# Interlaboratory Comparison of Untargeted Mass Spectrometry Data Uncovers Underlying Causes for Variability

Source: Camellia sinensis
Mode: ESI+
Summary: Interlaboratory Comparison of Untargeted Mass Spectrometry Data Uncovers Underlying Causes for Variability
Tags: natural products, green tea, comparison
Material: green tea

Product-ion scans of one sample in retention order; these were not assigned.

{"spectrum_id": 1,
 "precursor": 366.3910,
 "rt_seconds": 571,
 "masses": [199.966,284.295,284.343,285.298,286.300,326.966],
 "heights": [80,999,29,205,21,43]}

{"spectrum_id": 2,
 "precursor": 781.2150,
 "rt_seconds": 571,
 "masses": [184.074,185.076,186.077,301.165],
 "heights": [999,68,14,15]}

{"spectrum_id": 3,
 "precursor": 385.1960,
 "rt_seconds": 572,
 "masses": [95.087,105.067,120.064,129.054,147.066,148.065,149.039,207.032,223.060,255.235,281.051,282.046,297.279,324.325,325.328,326.963,343.015,343.121,343.133],
 "heights": [399,203,245,287,654,243,215,325,541,231,999,200,214,698,494,535,254,270,422]}

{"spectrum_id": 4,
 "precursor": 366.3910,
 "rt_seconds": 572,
 "masses": [199.967,284.295,284.344,285.298,286.303],
 "heights": [50,999,29,197,22]}

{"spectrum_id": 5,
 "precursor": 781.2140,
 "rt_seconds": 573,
 "masses": [184.074,185.077,373.096],
 "heights": [999,68,14]}

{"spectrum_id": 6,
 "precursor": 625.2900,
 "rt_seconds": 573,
 "masses": [385.184,521.263,522.270,527.119,538.255,539.263,565.242,566.248,567.250,581.277,582.279,607.256,608.260],
 "heights": [132,242,116,170,927,405,999,662,167,491,128,814,319]}

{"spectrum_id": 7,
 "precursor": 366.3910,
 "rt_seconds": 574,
 "masses": [199.965,284.295,284.344,285.298,286.301],
 "heights": [35,999,40,210,20]}

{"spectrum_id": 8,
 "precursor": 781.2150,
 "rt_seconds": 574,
 "masses": [184.074,185.077],
 "heights": [999,66]}

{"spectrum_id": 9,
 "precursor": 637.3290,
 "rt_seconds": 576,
 "masses": [393.086,525.180,526.184,581.243,581.313,582.246,583.248],
 "heights": [24,131,35,999,28,334,66]}

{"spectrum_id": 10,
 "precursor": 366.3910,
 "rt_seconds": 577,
 "masses": [199.966,284.295,284.344,285.298,286.301],
 "heights": [30,999,40,206,22]}

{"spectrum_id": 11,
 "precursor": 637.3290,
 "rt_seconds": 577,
 "masses": [283.265,393.083,525.178,526.184,559.232,560.236,581.242,582.245,583.249,619.253,620.257],
 "heights": [16,27,129,45,31,11,999,308,75,92,47]}

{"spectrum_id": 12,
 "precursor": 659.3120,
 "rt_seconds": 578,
 "masses": [89.060,137.128,409.290,561.380,607.387,619.390,621.370,621.405,629.407,630.398,630.422],
 "heights": [338,318,433,249,465,757,235,308,999,361,259]}

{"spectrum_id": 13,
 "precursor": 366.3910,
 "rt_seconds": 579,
 "masses": [199.966,284.295,284.344,285.298,286.301],
 "heights": [45,999,37,209,24]}

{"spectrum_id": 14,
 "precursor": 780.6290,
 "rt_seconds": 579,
 "masses": [184.074,184.112,185.078],
 "heights": [999,17,61]}

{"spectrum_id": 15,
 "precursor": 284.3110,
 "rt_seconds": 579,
 "masses": [71.086,88.077,102.091,172.171,240.230,268.978,269.980],
 "heights": [187,239,169,498,162,999,132]}

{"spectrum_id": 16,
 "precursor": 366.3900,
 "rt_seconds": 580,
 "masses": [199.966,284.295,284.343,285.298],
 "heights": [95,999,24,201]}

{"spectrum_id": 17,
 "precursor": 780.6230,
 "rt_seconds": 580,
 "masses": [184.074,184.112,185.078,186.077],
 "heights": [999,13,65,12]}

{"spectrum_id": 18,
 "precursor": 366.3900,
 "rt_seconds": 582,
 "masses": [199.966,200.969,201.962,284.295,285.298,324.987,326.965],
 "heights": [293,36,19,999,205,29,73]}

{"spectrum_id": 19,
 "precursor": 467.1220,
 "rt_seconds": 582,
 "masses": [385.178,386.182,387.175,425.215,425.323,426.218,427.248,429.259],
 "heights": [999,234,69,191,74,90,86,96]}

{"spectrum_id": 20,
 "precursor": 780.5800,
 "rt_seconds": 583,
 "masses": [184.074,184.112,185.077,723.495],
 "heights": [999,12,63,10]}

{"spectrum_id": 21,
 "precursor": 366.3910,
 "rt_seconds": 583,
 "masses": [83.086,165.980,199.966,200.967,201.962,284.295,285.298,286.304,324.325,324.985,325.984,326.967,327.965,328.964],
 "heights": [22,37,692,70,61,999,165,26,42,104,33,205,64,35]}

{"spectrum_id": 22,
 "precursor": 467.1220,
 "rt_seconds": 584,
 "masses": [365.192,385.179,386.182,387.177,425.215,425.324,426.218,427.248,427.320,429.261,429.302],
 "heights": [51,999,198,58,191,60,57,62,32,60,65]}

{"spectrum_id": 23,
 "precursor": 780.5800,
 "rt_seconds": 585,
 "masses": [184.074,184.115,185.077,186.078,723.486],
 "heights": [999,11,67,12,12]}

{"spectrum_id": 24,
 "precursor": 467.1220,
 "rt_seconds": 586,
 "masses": [365.191,385.178,386.181,387.182,425.216,425.327,426.216,426.324,427.246,429.262,429.291,429.319],
 "heights": [50,999,257,69,188,77,59,25,46,55,25,26]}

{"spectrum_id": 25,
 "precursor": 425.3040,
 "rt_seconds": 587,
 "masses": [83.086,95.085,109.100,123.116,167.105,171.005,239.239,281.142,287.199,288.206,301.142,315.121,324.328,341.015,343.131,344.135,365.194,366.199,369.151,383.183,383.233,385.178,385.231,385.262,386.181,387.175],
 "heights": [18,21,14,18,14,11,25,29,52,13,45,28,14,12,56,12,164,42,17,22,22,999,23,15,247,67]}

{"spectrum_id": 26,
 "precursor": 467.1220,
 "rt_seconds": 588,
 "masses": [157.088,365.196,385.178,386.182,387.162,387.184,425.214,425.324,425.450,426.217,426.324,429.302],
 "heights": [37,30,999,251,28,46,231,74,28,61,27,30]}

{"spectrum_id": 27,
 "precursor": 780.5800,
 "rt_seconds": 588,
 "masses": [184.074,184.112,185.076,723.489],
 "heights": [999,13,65,13]}

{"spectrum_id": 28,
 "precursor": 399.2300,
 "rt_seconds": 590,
 "masses": [57.070,100.077,156.138,199.072,243.073,244.078,283.265,296.296,299.161,300.140,311.295,357.145,358.148],
 "heights": [248,182,999,402,521,203,189,277,286,208,203,288,218]}

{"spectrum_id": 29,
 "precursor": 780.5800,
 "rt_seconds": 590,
 "masses": [184.074,184.111,185.076,186.079,721.475,723.498],
 "heights": [999,11,65,12,12,12]}

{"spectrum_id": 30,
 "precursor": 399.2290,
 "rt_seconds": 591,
 "masses": [57.070,156.140,199.074,243.073,283.266,296.295,299.161,300.143,311.297,357.148,358.152],
 "heights": [419,999,652,333,590,426,707,268,316,444,410]}
